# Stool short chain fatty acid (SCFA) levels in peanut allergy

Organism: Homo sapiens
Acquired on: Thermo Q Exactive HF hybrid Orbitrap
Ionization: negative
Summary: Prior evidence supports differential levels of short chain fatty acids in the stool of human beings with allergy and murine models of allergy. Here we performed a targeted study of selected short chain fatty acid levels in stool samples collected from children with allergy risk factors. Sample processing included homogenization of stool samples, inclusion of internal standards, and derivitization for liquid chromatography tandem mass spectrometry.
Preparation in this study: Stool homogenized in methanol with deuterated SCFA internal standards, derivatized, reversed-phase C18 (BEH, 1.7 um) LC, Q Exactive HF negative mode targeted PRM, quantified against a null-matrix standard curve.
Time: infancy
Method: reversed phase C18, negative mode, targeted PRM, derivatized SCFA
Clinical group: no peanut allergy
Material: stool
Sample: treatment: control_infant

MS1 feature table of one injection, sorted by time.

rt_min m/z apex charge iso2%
4.22 169.907 7.1e3 - -
4.22 207.890 6.4e3 - -
4.22 254.917 8.2e3 - -
4.22 351.901 7.9e3 - -
4.22 267.808 6.6e3 - -
4.22 252.822 6.3e3 - -
4.23 337.889 1.3e4 - -
4.23 379.840 1.2e4 - -
4.23 263.850 1.1e4 - -
4.23 166.943 1.0e4 - -
4.23 248.900 8.8e3 - -
4.23 214.049 7.6e3 - -
4.23 227.967 7.1e3 - -
4.23 258.819 6.2e3 - -
4.23 286.909 3.0e4 - -
4.23 239.887 1.1e4 - -
4.23 492.806 7.9e3 - -
4.23 381.787 5.7e3 - -
4.24 314.851 1.9e4 - -
4.24 223.848 1.8e4 - -
4.24 237.908 1.1e4 - -
4.24 187.894 1.1e4 - -
4.24 273.017 9.4e3 - -
4.24 236.858 8.9e3 - -
4.24 156.915 8.2e3 - -
4.24 249.019 6.6e3 - -
4.25 177.844 3.0e4 - -
4.25 333.898 1.1e4 - -
4.25 190.921 9.5e3 - -
4.25 221.004 9.0e3 - -
4.25 320.137 8.1e3 - -
4.25 320.887 7.2e3 - -
4.25 180.862 6.9e3 - -
4.25 262.855 6.2e3 - -
4.25 156.925 5.7e3 - -
4.25 309.880 2.0e4 - -
4.25 392.847 1.4e4 - -
4.25 406.258 1.4e4 - -
4.25 155.931 1.2e4 - -
4.25 194.855 1.2e4 - -
4.25 272.899 9.5e3 - -
4.25 174.828 6.8e3 - -
4.26 223.902 3.0e4 - -
4.26 188.907 7.4e3 - -
4.26 191.019 7.2e3 - -
4.26 211.908 6.9e3 - -
4.26 429.860 6.2e3 - -
4.26 192.881 5.9e3 - -
4.26 220.950 7.6e3 - -
4.27 207.878 1.8e4 - -
4.27 344.822 1.2e4 - -
4.27 159.938 9.9e3 - -
4.27 276.880 8.6e3 - -
4.27 198.904 7.7e3 - -
4.27 218.869 1.1e4 - -
4.27 162.933 9.1e3 - -
4.27 359.853 9.0e3 - -
4.27 212.979 8.4e3 - -
4.27 255.026 8.0e3 - -
4.27 272.925 7.9e3 - -
4.27 258.819 7.9e3 - -
4.27 165.041 6.6e3 - -
4.27 228.898 5.6e3 - -
4.28 420.860 1.4e4 - -
4.28 253.904 7.5e3 - -
4.28 228.909 7.3e3 - -
4.28 172.831 7.1e3 - -
4.28 325.902 2.0e4 - -
4.28 353.857 1.3e4 - -
4.29 181.931 7.8e3 - -
4.29 159.886 6.2e3 - -
4.29 291.865 2.3e4 - -
4.29 235.004 8.9e3 - -
4.29 363.870 8.4e3 - -
4.29 367.907 6.9e3 - -
4.29 184.025 6.6e3 - -
4.29 206.840 2.1e4 - -
4.29 207.984 1.8e4 - -
4.29 332.933 1.3e4 - -
4.29 243.926 1.2e4 - -
4.29 342.844 1.0e4 - -
4.30 254.078 1.2e4 - -
4.30 267.887 1.2e4 - -
4.30 301.935 1.1e4 - -
4.30 227.967 7.4e3 - -
4.30 154.898 6.3e3 - -
4.30 223.902 3.1e4 - -
4.30 242.875 1.3e4 - -
4.30 175.941 1.1e4 - -
4.30 262.893 9.8e3 - -
4.30 369.862 8.0e3 - -
4.30 203.879 7.5e3 - -
4.30 264.889 7.4e3 - -
4.30 220.950 6.1e3 - -
4.31 283.947 2.0e4 - -
4.31 237.871 7.6e3 - -
4.31 192.976 5.9e3 - -
4.32 242.887 9.8e3 - -
4.32 243.878 7.3e3 - -
4.32 172.831 6.7e3 - -
